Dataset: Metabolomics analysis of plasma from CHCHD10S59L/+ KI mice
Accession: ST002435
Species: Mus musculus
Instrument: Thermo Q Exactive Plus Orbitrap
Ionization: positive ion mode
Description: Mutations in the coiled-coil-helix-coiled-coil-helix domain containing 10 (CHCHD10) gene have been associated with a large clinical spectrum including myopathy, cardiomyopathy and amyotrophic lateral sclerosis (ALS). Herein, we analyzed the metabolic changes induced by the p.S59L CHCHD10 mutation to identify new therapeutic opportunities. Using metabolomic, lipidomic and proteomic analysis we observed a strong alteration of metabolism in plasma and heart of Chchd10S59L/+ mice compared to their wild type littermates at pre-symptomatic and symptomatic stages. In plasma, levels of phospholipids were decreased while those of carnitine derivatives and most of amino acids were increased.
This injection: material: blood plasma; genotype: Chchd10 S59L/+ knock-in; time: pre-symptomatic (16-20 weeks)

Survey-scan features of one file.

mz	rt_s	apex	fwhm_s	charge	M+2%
464.284	125	1.1e6	2	1	-
361.195	126	1.1e6	7	1	-
221.034	126	1.4e6	3	-	-
126.022	126	5.5e5	3	-	-
160.097	126	1.5e6	6	-	-
301.119	126	8.6e5	3	-	-
219.036	126	6.1e5	2	-	-
285.084	127	9.4e5	3	-	-
198.076	127	6.7e5	4	-	-
184.061	127	5.8e5	4	-	-
137.096	127	2.5e6	4	-	-
150.055	127	2.5e6	5	1	-
115.051	127	1.9e6	3	-	-
129.066	127	1.0e6	4	-	-
109.102	127	3.5e6	6	1	-
259.129	127	2.0e6	3	1	-
180.102	127	1.9e6	4	-	-
168.066	127	1.6e6	6	1	-
119.086	127	1.2e6	4	-	-
163.076	127	1.2e6	4	-	-
118.066	127	1.0e6	6	-	-
216.087	127	9.6e5	3	-	-
177.091	127	9.5e5	5	-	-
172.147	127	8.3e5	3	-	-
153.091	127	8.2e5	4	-	-
126.128	127	7.9e5	3	-	-
304.105	127	7.9e5	3	-	-
204.124	127	7.8e5	4	-	-
135.081	127	7.2e5	3	-	-
287.078	127	6.1e5	3	-	-
430.127	127	1.9e6	9	1	37
74.097	127	1.7e6	6	-	-
216.124	127	1.6e6	3	1	-
325.249	127	1.5e6	9	-	-
306.122	127	1.0e6	3	1	33
256.176	127	1.0e6	4	-	-
296.259	127	8.5e5	1	-	-
284.207	127	8.0e5	3	-	-
272.161	127	7.7e5	3	-	-
215.153	127	6.8e5	4	-	-
152.107	127	6.0e5	3	-	-
256.155	127	5.0e5	5	-	-
199.181	128	2.3e6	3	1	-
136.112	128	1.6e6	13	-	-
212.129	128	9.5e5	4	-	-
315.135	128	8.8e5	4	1	-
261.182	128	6.9e5	3	-	-
302.180	128	6.3e5	4	-	-
97.065	128	2.1e6	8	1	-
336.229	128	8.5e5	5	1	-
172.097	128	7.4e5	4	-	-
173.118	128	5.5e5	16	-	-
367.271	128	1.5e6	3	1	-
204.069	128	1.3e6	4	-	-
142.087	128	5.7e5	6	-	-
341.244	128	5.1e5	10	-	-
323.234	128	1.0e6	17	-	-
273.182	128	6.4e5	4	-	-
561.359	128	6.4e5	3	-	-
346.235	128	5.5e5	3	-	-
188.092	128	5.2e5	5	-	-
516.300	129	3.1e6	4	1	-
442.292	129	2.1e6	7	1	-
151.062	129	1.5e6	8	-	-
267.118	129	5.3e5	4	-	-
437.232	129	9.3e5	4	1	-
271.202	129	7.1e5	15	-	-
462.268	129	1.3e6	4	1	-
299.197	129	8.5e5	6	-	-
142.095	129	7.7e5	8	-	-
357.239	129	5.3e5	5	-	-
325.213	129	4.9e5	5	-	-
266.114	129	3.2e6	5	-	-
356.255	130	7.5e5	13	-	-
283.166	130	6.1e5	11	-	-
70.066	130	6.3e5	18	-	-
138.043	130	6.3e5	9	-	-
377.199	130	6.0e5	4	1	-
245.150	130	6.6e5	6	-	-
177.132	130	6.0e5	8	-	-
339.229	131	1.1e6	10	-	-
108.045	131	1.0e6	2	-	-
399.206	131	7.0e5	5	1	-
524.253	131	5.7e5	4	1	35
455.243	131	5.2e5	6	1	36
508.258	131	7.6e5	5	-	-
191.044	131	5.1e5	7	-	-
165.010	131	1.1e6	6	-	-
165.028	131	5.5e5	6	-	-
360.123	131	1.4e6	5	1	-
166.042	132	1.4e6	6	-	-
123.081	132	7.7e5	6	-	-
165.047	132	5.6e5	8	-	-
390.222	132	5.2e5	6	-	-
206.074	132	2.6e6	7	-	-
530.342	132	1.9e6	17	-	-
114.092	132	1.0e6	15	-	-
362.120	132	4.8e5	5	-	-
189.047	132	1.6e6	7	-	-
208.070	132	8.7e5	6	-	-
423.217	132	7.0e5	4	-	-
441.228	132	5.5e5	5	1	27
141.010	132	5.2e5	5	-	-
531.311	133	1.3e6	5	1	-
291.065	133	1.3e6	9	1	-
108.045	133	1.3e6	5	-	-
83.061	133	1.2e6	3	-	-
405.222	133	1.1e6	9	1	-
430.390	133	1.1e6	8	-	-
177.066	133	9.8e5	6	-	-
531.345	133	8.2e5	8	-	-
496.274	133	5.0e5	4	1	-
514.285	133	1.6e6	5	-	-
163.031	133	1.5e6	7	-	-
154.069	134	1.4e6	7	-	-
253.264	134	5.2e5	8	1	-
379.195	134	1.3e6	9	1	-
254.187	134	6.5e5	13	-	-
182.063	134	5.0e5	7	-	-
95.086	134	1.4e6	17	-	-
158.137	134	1.3e6	11	-	-
256.105	134	6.6e5	7	-	-
190.071	135	1.4e6	6	1	-
130.050	135	1.4e6	7	-	-
172.061	135	6.5e5	5	-	-
109.032	135	5.6e5	7	-	-
527.404	135	5.2e5	4	1	-
158.154	135	7.4e5	18	-	-
141.111	135	6.0e5	11	-	-
239.078	135	1.0e6	7	-	-
428.375	137	1.1e6	8	1	-
429.222	137	8.6e5	10	-	-
151.062	137	5.4e5	3	-	-
112.113	138	7.7e5	11	-	-
133.102	138	1.4e6	2	-	-
284.332	138	2.5e6	7	1	-
291.244	138	1.0e6	6	1	-
191.107	138	9.1e5	20	-	-
268.105	138	8.6e5	9	-	-
414.338	138	6.8e5	7	1	-
259.166	139	3.0e6	6	1	-
375.175	139	7.4e5	11	1	-
225.160	139	6.4e5	18	-	-
387.175	139	1.4e6	10	-	-
166.087	139	1.1e6	15	-	-
390.338	139	9.6e5	7	-	-
288.290	139	4.8e5	7	-	-
447.232	139	3.2e6	9	1	-
393.222	139	5.5e5	8	-	-
287.197	139	2.8e6	6	-	-
301.140	139	8.3e5	7	-	-
300.202	140	2.5e6	6	-	-
137.027	140	5.1e5	4	-	-
183.113	140	2.0e6	12	-	-
223.118	140	5.4e5	7	-	-
139.123	140	4.9e5	17	-	-
238.100	140	5.7e5	18	-	-
376.125	141	6.0e5	9	-	-
314.197	141	7.0e5	7	-	-
317.135	141	5.7e5	6	-	-
264.121	142	2.0e6	4	-	-
210.038	142	6.5e5	2	-	-
370.369	142	7.8e5	6	-	-
114.055	142	6.1e5	11	-	-
298.115	142	2.8e6	5	-	-
109.102	142	2.5e6	11	-	-
151.112	142	2.4e6	7	1	-
152.057	142	2.0e6	6	-	-
133.102	142	2.0e6	6	1	-
402.359	142	1.9e6	7	1	-
219.077	142	1.6e6	5	-	-
246.098	142	1.4e6	6	-	-
228.124	142	1.2e6	5	-	-
225.113	142	1.2e6	7	1	-
179.107	142	1.1e6	7	-	-
241.082	142	9.1e5	4	-	-
105.070	142	8.9e5	9	-	-
169.123	142	8.6e5	7	-	-
240.079	142	7.0e5	10	-	-
107.086	142	6.6e5	7	-	-
102.056	142	5.2e5	9	-	-
166.073	142	3.1e6	5	1	-
196.134	142	2.7e6	7	1	-
168.139	142	2.3e6	7	1	-
237.088	142	1.7e6	5	1	-
257.114	142	1.5e6	5	1	-
276.109	142	1.4e6	5	1	-
269.089	142	8.4e5	5	-	-
288.077	142	7.6e5	5	-	-
207.102	142	7.4e5	7	-	-
232.118	142	5.6e5	6	-	-
205.082	142	5.4e5	4	-	-
210.124	142	5.3e5	9	-	-
243.123	143	1.8e6	7	-	-
142.050	143	8.8e5	5	-	-
287.161	143	8.2e5	6	-	-
233.064	143	7.1e5	3	-	-
166.050	143	6.0e5	6	-	-
138.092	143	5.0e5	4	-	-
161.096	143	4.8e5	7	-	-
